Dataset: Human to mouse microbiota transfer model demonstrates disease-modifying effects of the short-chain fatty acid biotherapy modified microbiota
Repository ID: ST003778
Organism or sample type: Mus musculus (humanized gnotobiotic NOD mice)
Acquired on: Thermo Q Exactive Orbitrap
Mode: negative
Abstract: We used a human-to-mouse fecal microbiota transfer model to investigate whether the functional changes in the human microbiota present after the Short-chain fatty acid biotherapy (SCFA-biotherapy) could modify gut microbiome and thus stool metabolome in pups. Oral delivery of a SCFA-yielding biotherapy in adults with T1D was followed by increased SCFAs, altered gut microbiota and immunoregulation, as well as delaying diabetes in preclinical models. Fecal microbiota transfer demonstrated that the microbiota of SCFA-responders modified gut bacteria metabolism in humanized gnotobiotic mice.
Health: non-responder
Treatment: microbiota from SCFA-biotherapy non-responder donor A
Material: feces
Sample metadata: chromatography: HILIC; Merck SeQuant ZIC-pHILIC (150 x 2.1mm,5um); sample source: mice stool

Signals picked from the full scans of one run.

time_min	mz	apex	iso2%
7.40	293.176	2.7e6	-
7.43	281.130	2.6e6	-
7.48	269.046	2.7e7	-
7.49	271.061	1.8e7	-
7.51	114.936	3.5e6	-
7.54	179.035	6.0e6	-
7.55	456.236	3.0e6	-
7.57	451.328	7.4e6	-
7.58	257.082	9.7e6	-
7.58	513.329	7.2e6	-
7.58	487.342	5.7e6	-
7.58	739.497	3.7e6	-
7.58	237.124	2.8e6	-
7.58	677.496	2.8e6	-
7.60	232.028	1.0e8	4
7.60	101.061	2.8e7	-
7.60	285.171	2.0e7	-
7.60	117.056	1.9e7	-
7.60	121.029	1.3e7	-
7.60	288.088	1.3e7	-
7.60	393.082	1.1e7	-
7.60	319.074	8.8e6	-
7.60	225.161	8.1e6	-
7.60	161.082	7.6e6	-
7.60	282.062	6.1e6	-
7.60	304.069	5.9e6	-
7.60	194.078	5.1e6	-
7.60	325.141	4.5e6	-
7.60	318.067	3.6e6	-
7.60	284.126	3.0e6	-
7.60	654.298	2.8e6	-
7.60	943.491	2.7e6	-
7.61	269.067	2.9e8	-
7.61	315.124	4.2e7	-
7.61	287.186	3.5e7	-
7.61	227.129	2.5e7	-
7.61	452.278	1.4e7	-
7.61	221.045	8.9e6	-
7.61	273.062	7.6e6	-
7.61	199.061	7.4e6	-
7.61	172.061	7.1e6	-
7.61	223.061	6.9e6	-
7.61	552.268	6.5e6	-
7.61	399.192	5.6e6	-
7.61	258.657	4.4e6	-
7.61	367.103	3.6e6	-
7.61	151.040	3.4e6	-
7.61	285.062	3.4e6	-
7.61	166.051	3.2e6	-
7.61	311.077	3.1e6	-
7.61	359.113	3.1e6	-
7.61	350.124	3.0e6	-
7.61	124.040	2.9e6	-
7.61	379.103	2.9e6	-
7.61	222.593	2.8e6	-
7.61	255.087	2.8e6	-
7.61	172.110	2.8e6	-
7.61	394.114	2.8e6	-
7.61	397.113	2.7e6	-
7.63	407.280	1.1e8	5
7.63	239.056	6.5e7	-
7.63	415.187	4.9e7	4
7.63	125.036	3.6e7	8
7.63	329.103	3.1e7	-
7.63	303.123	2.5e7	60
7.63	438.262	2.4e7	-
7.63	282.138	2.0e7	-
7.63	251.056	1.8e7	31
7.63	158.082	1.5e7	-
7.63	471.241	1.3e7	-
7.63	395.098	1.0e7	-
7.63	241.083	8.6e6	-
7.63	196.094	7.3e6	-
7.63	514.284	7.2e6	-
7.63	310.093	7.0e6	-
7.63	253.072	6.9e6	-
7.63	270.098	6.8e6	-
7.63	210.077	6.7e6	-
7.63	268.082	6.4e6	-
7.63	378.119	6.1e6	-
7.63	317.140	6.0e6	-
7.63	241.072	5.8e6	-
7.63	466.292	5.8e6	-
7.63	113.036	5.8e6	-
7.63	125.024	5.7e6	-
7.63	195.066	5.6e6	-
7.63	405.265	5.5e6	-
7.63	238.108	4.8e6	-
7.63	231.051	4.7e6	-
7.63	359.208	4.7e6	-
7.63	217.072	4.6e6	-
7.63	324.109	4.6e6	-
7.63	301.121	4.6e6	-
7.63	334.093	4.5e6	-
7.63	280.082	4.3e6	-
7.63	181.051	4.3e6	-
7.63	323.125	4.2e6	-
7.63	295.082	4.1e6	-
7.63	243.089	4.1e6	-
7.63	342.265	4.1e6	-
7.63	143.035	4.0e6	-
7.63	293.151	4.0e6	-
7.63	424.247	4.0e6	-
7.63	380.134	3.9e6	-
7.63	517.316	3.8e6	-
7.63	337.091	3.8e6	-
7.63	180.067	3.8e6	-
7.63	341.087	3.8e6	-
7.63	377.087	3.7e6	-
7.63	209.046	3.7e6	-
7.63	234.077	3.7e6	-
7.63	308.113	3.3e6	-
7.63	278.103	3.3e6	-
7.63	167.071	3.3e6	-
7.63	256.065	3.3e6	-
7.63	213.040	3.2e6	-
7.63	336.108	3.2e6	-
7.63	413.110	3.2e6	-
7.63	348.109	3.0e6	-
7.63	637.308	3.0e6	-
7.63	409.223	2.9e6	-
7.63	225.077	2.9e6	-
7.63	292.083	2.9e6	-
7.63	296.114	2.9e6	-
7.63	171.103	2.8e6	-
7.63	300.193	2.8e6	-
7.63	313.093	2.8e6	-
7.63	366.119	2.6e6	-
7.63	248.057	2.6e6	-
7.63	139.040	2.6e6	-
7.63	445.113	2.6e6	-
7.64	283.146	1.3e8	-
7.64	264.088	3.6e7	-
7.64	423.275	3.3e7	-
7.64	271.083	2.8e7	8
7.64	249.150	2.5e7	-
7.64	567.299	1.9e7	-
7.64	201.124	1.9e7	-
7.64	250.157	1.7e7	-
7.64	290.136	1.5e7	-
7.64	287.077	1.4e7	-
7.64	343.213	1.2e7	-
7.64	257.067	1.1e7	-
7.64	113.024	8.7e6	-
7.64	252.088	7.5e6	-
7.64	121.041	7.3e6	-
7.64	501.321	7.2e6	-
7.64	361.223	7.1e6	-
7.64	323.076	7.1e6	-
7.64	294.098	6.7e6	-
7.64	273.135	6.7e6	-
7.64	345.228	6.3e6	-
7.64	257.148	6.3e6	-
7.64	307.070	6.1e6	-
7.64	234.109	5.9e6	-
7.64	343.103	5.9e6	-
7.64	231.135	5.8e6	-
7.64	491.285	5.6e6	-
7.64	325.093	5.6e6	-
7.64	485.221	5.6e6	-
7.64	458.276	5.6e6	-
7.64	237.040	5.3e6	-
7.64	224.093	5.0e6	-
7.64	254.103	4.9e6	-
7.64	295.130	4.5e6	-
7.64	198.041	4.4e6	-
7.64	331.120	4.2e6	-
7.64	213.077	4.2e6	-
7.64	347.136	4.2e6	-
7.64	259.155	4.1e6	-
7.64	311.104	4.1e6	-
7.64	499.307	3.9e6	-
7.64	427.233	3.9e6	-
7.64	441.145	3.8e6	-
7.64	286.175	3.8e6	-
7.64	355.103	3.8e6	-
7.64	128.035	3.7e6	-
7.64	131.071	3.7e6	-
7.64	421.259	3.6e6	-
7.64	581.278	3.6e6	-
7.64	250.072	3.6e6	-
7.64	289.093	3.5e6	-
7.64	432.243	3.4e6	-
7.64	210.126	3.3e6	-
7.64	238.072	3.3e6	-
7.64	282.097	3.3e6	-
7.64	198.077	3.3e6	-
7.64	396.130	3.3e6	-
7.64	547.277	3.2e6	-
7.64	135.045	3.2e6	-
7.64	138.056	3.1e6	-
7.64	319.576	3.1e6	-
7.64	235.119	2.9e6	-
7.64	140.072	2.8e6	-
7.64	115.040	2.8e6	-
7.64	284.078	2.8e6	-
7.64	273.171	2.8e6	-
7.64	312.108	2.8e6	-
7.64	381.228	2.7e6	-
7.64	266.067	2.7e6	-
